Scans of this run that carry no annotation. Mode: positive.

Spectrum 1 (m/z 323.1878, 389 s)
over 50%:
136.995
4 to 15%:
109.001 155.005

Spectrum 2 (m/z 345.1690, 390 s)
over 50%:
105.031 163.070 345.169
15 to 50%:
106.035 233.047 289.108
4 to 15%:
81.069 149.057 164.070 215.036 289.062 290.114

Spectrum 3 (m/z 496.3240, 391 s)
over 50%:
184.067
15 to 50%:
104.104 496.324
4 to 15%:
124.996 185.070 313.264

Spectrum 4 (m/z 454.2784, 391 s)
over 50%:
313.263
15 to 50%:
282.270 314.266

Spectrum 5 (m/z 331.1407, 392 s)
over 50%:
149.055
15 to 50%:
105.030
4 to 15%:
150.058

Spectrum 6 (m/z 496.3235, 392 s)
over 50%:
184.067
15 to 50%:
104.104 496.324
4 to 15%:
86.094 124.996 185.070 313.263 478.314

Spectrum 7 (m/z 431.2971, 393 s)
over 50%:
106.047 145.056
15 to 50%:
116.030 163.066 233.219 251.228 280.254
4 to 15%:
97.098 135.112 137.127 146.058 149.127 281.258 298.264 326.258 395.275 413.288

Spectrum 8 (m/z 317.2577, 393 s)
over 50%:
149.055
15 to 50%:
105.030
4 to 15%:
106.034 150.058

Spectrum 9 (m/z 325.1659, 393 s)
over 50%:
138.974 156.984
15 to 50%:
98.982 110.980 136.995
4 to 15%:
105.032 109.000 116.991 149.053 155.006 213.046 215.013 223.068

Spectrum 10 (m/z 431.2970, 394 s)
over 50%:
106.046 145.056
15 to 50%:
116.030 163.066 251.228 280.254
4 to 15%:
83.084 97.098 111.113 121.097 135.112 146.058 233.218 281.257 298.264 326.258 395.277 413.288

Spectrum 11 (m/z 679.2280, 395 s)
over 50%:
337.093 365.123
15 to 50%:
338.097
4 to 15%:
366.126

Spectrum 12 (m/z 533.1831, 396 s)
over 50%:
105.030 163.070 362.115 503.120
15 to 50%:
504.125
4 to 15%:
106.033 164.073 178.995 197.005 215.015 359.066 363.119 399.097 505.125 521.130 522.132

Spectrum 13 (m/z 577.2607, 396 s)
over 50%:
163.069 365.123 406.193 406.695
15 to 50%:
105.030 231.021 233.069 272.078 362.678 366.129 397.188 407.195 412.131 513.137
4 to 15%:
249.032 397.689 456.116 495.127

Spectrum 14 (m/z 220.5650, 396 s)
over 50%:
105.031 197.005 215.015
15 to 50%:
150.979 178.996
4 to 15%:
77.035 95.046 106.035 160.985 168.987 179.997

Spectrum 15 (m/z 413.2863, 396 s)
over 50%:
145.056
15 to 50%:
116.030
4 to 15%:
105.029 121.095 135.113 146.060 149.053 163.070 280.246 395.280

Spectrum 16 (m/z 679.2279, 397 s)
over 50%:
337.092 365.123
15 to 50%:
338.096
4 to 15%:
366.127

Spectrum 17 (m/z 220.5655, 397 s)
over 50%:
105.031 197.005 215.014
15 to 50%:
95.046 150.977 160.985 178.996
4 to 15%:
56.967 77.036 96.052 106.033 116.998 148.984 151.981 161.091 168.988 216.017

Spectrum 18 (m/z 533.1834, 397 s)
over 50%:
105.030 163.070 362.116 503.119
15 to 50%:
504.124
4 to 15%:
106.032 164.074 197.006 215.014 359.068 363.118 399.097 505.124 521.128 522.132 531.345

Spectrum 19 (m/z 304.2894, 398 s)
over 50%:
91.051 212.230 304.290
15 to 50%:
213.233
4 to 15%:
92.056 212.196

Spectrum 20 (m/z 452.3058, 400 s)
over 50%:
155.065
15 to 50%:
89.056 145.117 157.080 163.127 173.074 317.184
4 to 15%:
101.092 107.065 111.040 156.069 164.131 217.098 237.117 255.150 261.124 318.188

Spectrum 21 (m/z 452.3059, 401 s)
over 50%:
155.065
15 to 50%:
89.057 145.117 157.080 163.127 217.100 317.184
4 to 15%:
101.092 105.030 107.067 111.040 149.052 156.067 173.074 255.150 261.123 295.064 318.185

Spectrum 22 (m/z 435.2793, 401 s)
over 50%:
155.065
15 to 50%:
111.040 157.080 163.127
4 to 15%:
89.057 101.093 107.067 145.116 156.070 173.074 217.099 261.122 266.274 317.184

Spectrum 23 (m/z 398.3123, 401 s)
over 50%:
85.026 398.312
15 to 50%:
144.095
4 to 15%:
83.083 86.029 95.084 105.029 109.096 121.097 135.113 149.056 187.102 231.134 237.212 285.047 295.061 339.241 379.295

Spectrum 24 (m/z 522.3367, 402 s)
over 50%:
184.067
15 to 50%:
104.104 522.337
4 to 15%:
86.094 124.996 185.070

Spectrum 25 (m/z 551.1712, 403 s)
over 50%:
149.054
4 to 15%:
105.030 150.058 193.079

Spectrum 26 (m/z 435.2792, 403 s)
over 50%:
155.065
15 to 50%:
89.057 157.081 163.128
4 to 15%:
101.093 105.030 107.067 111.039 127.070 145.116 149.054 156.067 163.069 173.075 217.098 261.128 317.181

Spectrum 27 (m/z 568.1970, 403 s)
over 50%:
149.055
4 to 15%:
105.030 150.058 193.078

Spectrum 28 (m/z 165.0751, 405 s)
over 50%:
105.032
15 to 50%:
77.037 95.046 106.035

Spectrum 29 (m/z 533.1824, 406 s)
over 50%:
105.030 163.069 362.115 503.120
15 to 50%:
301.099 399.098 504.124 521.130
4 to 15%:
106.033 149.054 164.073 197.005 215.015 363.118 381.087 400.101 505.124 522.133

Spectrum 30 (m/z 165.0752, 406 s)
over 50%:
105.032
15 to 50%:
77.037 95.046 106.034

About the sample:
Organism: Homo sapiens
Mass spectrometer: maXis
Preparation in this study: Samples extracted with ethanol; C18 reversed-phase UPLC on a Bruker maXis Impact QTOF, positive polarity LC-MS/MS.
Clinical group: healthy late preterm infant
Method: C18 RP-UPLC maXis Impact positive mode
Material: feces
Tags: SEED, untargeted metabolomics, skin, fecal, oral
